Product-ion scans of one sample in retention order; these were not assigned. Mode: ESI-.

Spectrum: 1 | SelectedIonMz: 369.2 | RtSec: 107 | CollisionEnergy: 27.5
mz  Int.
169.0  8
181.1  10
199.0  37
202.0  30
211.2  6
217.2  3
231.1  2
241.2  3
243.0  30
249.0  12
261.0  23
271.1  9
279.1  11
296.1  5
309.1  3
352.0  100

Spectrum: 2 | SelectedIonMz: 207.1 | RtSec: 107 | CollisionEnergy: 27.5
mz  Int.
190.0  100

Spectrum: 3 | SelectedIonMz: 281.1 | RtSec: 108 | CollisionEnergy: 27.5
mz  Int.
134.9  100
136.0  6
191.0  6
201.0  4
231.0  2
249.1  8
263.0  9

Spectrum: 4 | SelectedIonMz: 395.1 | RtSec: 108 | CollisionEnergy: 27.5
mz  Int.
135.0  4
233.1  2
315.1  100
316.1  15

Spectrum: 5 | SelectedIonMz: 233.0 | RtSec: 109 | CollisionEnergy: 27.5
mz  Int.
81.0  4
97.0  3
153.0  100
154.0  7

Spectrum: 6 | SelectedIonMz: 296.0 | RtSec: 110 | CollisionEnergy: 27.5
mz  Int.
133.0  8
149.9  100
151.1  5
164.0  13
191.0  4
205.9  12
264.1  6
278.1  4

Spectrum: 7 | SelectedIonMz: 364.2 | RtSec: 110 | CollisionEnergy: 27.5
mz  Int.
217.1  3
277.0  100
278.2  9

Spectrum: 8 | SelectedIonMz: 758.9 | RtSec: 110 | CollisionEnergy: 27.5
mz  Int.
719.1  11
719.9  2
728.2  42
735.4  4
737.1  6
741.0  100
741.9  6
750.0  29

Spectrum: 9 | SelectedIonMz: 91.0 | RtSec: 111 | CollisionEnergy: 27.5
mz  Int.
59.0  6
70.9  11
88.9  4
91.0  100

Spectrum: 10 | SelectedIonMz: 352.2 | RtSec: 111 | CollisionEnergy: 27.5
mz  Int.
308.0  100
309.1  7
334.0  4

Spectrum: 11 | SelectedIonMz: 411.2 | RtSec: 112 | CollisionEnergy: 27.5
mz  Int.
127.9  100
134.0  69
282.0  18

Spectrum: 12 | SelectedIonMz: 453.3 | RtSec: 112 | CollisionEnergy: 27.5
mz  Int.
187.0  3
213.0  5
221.1  11
231.1  100
232.1  6
337.2  10
343.2  6
435.1  9

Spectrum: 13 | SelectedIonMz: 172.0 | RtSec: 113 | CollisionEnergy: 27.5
mz  Int.
154.0  100
172.2  54

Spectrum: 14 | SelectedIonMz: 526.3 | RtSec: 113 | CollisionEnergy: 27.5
mz  Int.
308.2  10
379.3  6
439.2  100
440.2  16

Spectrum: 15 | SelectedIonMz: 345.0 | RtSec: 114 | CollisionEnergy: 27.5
mz  Int.
171.1  17
172.0  100
269.2  3

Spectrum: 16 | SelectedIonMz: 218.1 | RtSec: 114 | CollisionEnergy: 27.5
mz  Int.
174.0  100
175.2  7

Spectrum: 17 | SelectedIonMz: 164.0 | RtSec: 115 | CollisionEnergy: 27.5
mz  Int.
147.0  100
163.9  42

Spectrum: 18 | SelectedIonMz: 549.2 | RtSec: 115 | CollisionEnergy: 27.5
mz  Int.
190.1  31
192.0  11
196.1  23
238.2  4
284.1  4
309.1  4
310.1  19
327.0  2
343.2  12
352.0  51
353.1  8
354.2  45
355.2  3
358.1  63
359.1  3
387.0  100
388.0  6
446.2  3
490.2  3
505.0  2

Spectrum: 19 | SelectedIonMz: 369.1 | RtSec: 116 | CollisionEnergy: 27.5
mz  Int.
164.0  2
165.0  2
189.9  12
199.1  2
202.0  3
207.0  4
243.0  4
259.0  7
261.1  17
279.0  17
321.1  5
323.0  2
325.1  3
333.1  26
351.0  100
352.0  7
369.1  22

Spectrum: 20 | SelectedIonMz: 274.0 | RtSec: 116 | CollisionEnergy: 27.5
mz  Int.
192.0  5
194.1  100
195.1  3

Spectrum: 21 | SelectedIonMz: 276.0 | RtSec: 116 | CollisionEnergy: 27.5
mz  Int.
192.0  5
193.0  9
194.0  46
195.0  100
196.1  10

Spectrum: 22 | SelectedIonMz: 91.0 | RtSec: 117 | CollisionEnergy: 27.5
mz  Int.
59.0  6
71.0  9
89.1  4
91.0  100

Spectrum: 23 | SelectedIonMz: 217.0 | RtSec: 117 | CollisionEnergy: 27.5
mz  Int.
79.9  6
80.8  14
96.9  3
137.0  100
138.0  6
217.0  7

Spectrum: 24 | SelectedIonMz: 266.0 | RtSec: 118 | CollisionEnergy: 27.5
mz  Int.
133.9  100

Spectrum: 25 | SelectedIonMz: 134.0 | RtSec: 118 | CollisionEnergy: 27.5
mz  Int.
107.0  1
133.8  100

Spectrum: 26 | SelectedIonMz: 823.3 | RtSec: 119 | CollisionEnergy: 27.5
mz  Int.
333.2  2
554.6  3
647.0  3
783.1  9
784.0  3
791.9  15
792.5  13
793.2  4
799.1  3
801.3  5
805.0  100
805.9  16
814.0  21

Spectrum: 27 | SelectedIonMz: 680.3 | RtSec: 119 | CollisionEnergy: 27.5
mz  Int.
194.2  8
221.0  17
280.8  5
323.0  4
340.9  5
383.2  31
384.2  3
407.1  17
425.1  4
449.1  3
485.2  100
486.2  13
500.2  3
661.1  2
662.2  3
663.2  5
671.9  3

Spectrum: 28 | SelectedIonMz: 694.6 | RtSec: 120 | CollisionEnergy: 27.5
mz  Int.
499.2  5
561.0  10
562.0  3
573.9  7
583.1  63
583.9  9
663.6  29
664.4  11
670.6  16
672.4  2
676.3  11
677.0  16
685.5  100
686.4  4

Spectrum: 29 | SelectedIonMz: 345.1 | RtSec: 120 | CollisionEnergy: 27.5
mz  Int.
263.1  17
265.0  100
266.1  14

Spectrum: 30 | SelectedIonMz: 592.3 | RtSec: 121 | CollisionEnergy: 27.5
mz  Int.
176.0  3
191.9  4
193.1  18
236.9  91
239.2  14
354.1  16
401.0  5
471.4  4
533.2  100
534.2  2
557.2  3
573.2  53
574.2  18
575.2  3

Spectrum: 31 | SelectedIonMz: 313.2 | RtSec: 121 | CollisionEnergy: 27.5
mz  Int.
233.0  100
234.1  12
268.1  2

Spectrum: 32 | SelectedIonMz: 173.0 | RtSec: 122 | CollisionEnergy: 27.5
mz  Int.
72.9  1
79.9  8
93.0  33
94.0  3
109.1  2
111.0  1
129.0  3
131.0  2
146.0  5
146.9  1
154.0  8
155.0  3
172.9  100

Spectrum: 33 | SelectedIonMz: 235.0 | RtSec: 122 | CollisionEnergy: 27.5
mz  Int.
74.0  8
160.0  100
160.9  5
191.0  56
192.1  3

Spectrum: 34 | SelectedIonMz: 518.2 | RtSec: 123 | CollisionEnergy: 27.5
mz  Int.
194.0  100

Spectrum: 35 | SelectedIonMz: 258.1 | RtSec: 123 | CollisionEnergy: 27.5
mz  Int.
80.9  7
178.1  100
179.1  10

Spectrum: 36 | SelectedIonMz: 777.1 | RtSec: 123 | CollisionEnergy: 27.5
mz  Int.
258.0  100
518.2  5

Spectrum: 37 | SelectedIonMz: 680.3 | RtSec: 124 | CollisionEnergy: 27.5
mz  Int.
194.0  15
195.2  3
221.1  17
280.9  2
323.2  5
338.1  10
339.2  4
341.0  5
383.1  16
384.1  2
407.1  41
408.2  6
409.2  3
425.2  3
485.1  100
486.3  15

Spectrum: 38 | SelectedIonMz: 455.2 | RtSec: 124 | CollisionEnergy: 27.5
mz  Int.
227.1  5
339.2  50
340.2  100
341.3  14
411.2  5
412.4  2
437.1  9

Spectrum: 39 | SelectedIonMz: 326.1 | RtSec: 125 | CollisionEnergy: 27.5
mz  Int.
101.0  3
161.0  2
164.1  16
206.1  3
236.0  100
266.0  6
278.0  49
308.2  4

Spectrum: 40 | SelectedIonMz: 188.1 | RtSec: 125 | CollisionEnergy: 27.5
mz  Int.
144.1  100

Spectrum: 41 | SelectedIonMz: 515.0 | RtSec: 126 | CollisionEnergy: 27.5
mz  Int.
143.9  2
164.1  5
188.1  100
236.1  13
278.0  4
326.0  79

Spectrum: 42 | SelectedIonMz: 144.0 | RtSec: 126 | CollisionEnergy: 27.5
mz  Int.
124.9  1
144.0  100

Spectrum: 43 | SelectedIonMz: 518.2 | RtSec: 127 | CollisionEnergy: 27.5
mz  Int.
194.0  100
195.0  3
323.1  27

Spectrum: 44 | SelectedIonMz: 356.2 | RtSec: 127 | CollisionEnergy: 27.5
mz  Int.
194.0  100

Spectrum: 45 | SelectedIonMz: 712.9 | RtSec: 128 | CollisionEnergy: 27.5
mz  Int.
356.1  100

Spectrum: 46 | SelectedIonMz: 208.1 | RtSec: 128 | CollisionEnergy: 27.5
mz  Int.
119.0  4
120.0  18
121.0  8
145.0  5
146.1  7
164.0  100
189.0  3
190.1  7

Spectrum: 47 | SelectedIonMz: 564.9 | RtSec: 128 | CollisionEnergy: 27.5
mz  Int.
194.1  6
356.1  100

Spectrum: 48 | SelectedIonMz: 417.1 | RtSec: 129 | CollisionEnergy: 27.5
mz  Int.
207.1  7
208.3  100

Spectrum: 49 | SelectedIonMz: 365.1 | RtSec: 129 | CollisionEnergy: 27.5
mz  Int.
203.1  20
245.2  2
275.0  100
287.1  3
305.1  8
317.1  28
347.0  4

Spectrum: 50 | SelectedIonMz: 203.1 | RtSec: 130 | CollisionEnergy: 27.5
mz  Int.
116.0  27
142.1  11
159.0  100
159.9  3
173.0  3
186.0  11

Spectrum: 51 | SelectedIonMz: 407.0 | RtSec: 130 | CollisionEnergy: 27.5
mz  Int.
203.1  100

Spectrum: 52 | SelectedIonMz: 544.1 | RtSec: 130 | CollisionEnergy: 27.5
mz  Int.
203.1  100

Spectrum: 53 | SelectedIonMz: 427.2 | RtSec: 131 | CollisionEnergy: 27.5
mz  Int.
265.1  100
266.2  3

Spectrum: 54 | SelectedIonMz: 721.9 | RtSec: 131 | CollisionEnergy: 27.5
mz  Int.
517.2  8
518.1  100
610.2  3
658.3  4
675.8  3
676.4  4
692.3  4
703.3  9
711.2  2

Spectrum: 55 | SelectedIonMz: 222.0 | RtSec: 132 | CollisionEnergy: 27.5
mz  Int.
178.1  100

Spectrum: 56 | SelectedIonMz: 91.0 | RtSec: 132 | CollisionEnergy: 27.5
mz  Int.
59.0  7
71.0  10
88.9  3
90.9  100

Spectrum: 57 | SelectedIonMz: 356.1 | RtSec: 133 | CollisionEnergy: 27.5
mz  Int.
194.2  100

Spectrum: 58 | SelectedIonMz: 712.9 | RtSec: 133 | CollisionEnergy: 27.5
mz  Int.
353.6  2
355.1  3
356.1  100
694.2  3
704.0  2

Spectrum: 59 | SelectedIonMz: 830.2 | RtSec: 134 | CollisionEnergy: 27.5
mz  Int.
472.7  2
473.4  3
554.3  3
651.1  22
790.1  6
791.1  2
799.1  32
800.1  6
803.4  4
808.6  6
812.2  100
813.0  14
813.8  3
820.9  11

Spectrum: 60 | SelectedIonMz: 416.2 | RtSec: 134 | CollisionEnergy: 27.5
mz  Int.
372.2  4
373.3  16
399.0  100
400.1  5

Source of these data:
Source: Rattus norvegicus
MS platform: Thermo Q Exactive Orbitrap
Study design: Study of cerebral metabolite pools in rat brain after acute cocaine injection and after withdrawal following repeated cocaine, compared with controls.
This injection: method: negative mode, reversed phase C18-PFP; material: brain tissue; chromatography: Reversed phase; ACE Excel 2 C18-PFP (100 x 2.1mm, 2um)
Title: Cocaine administration and withdrawal
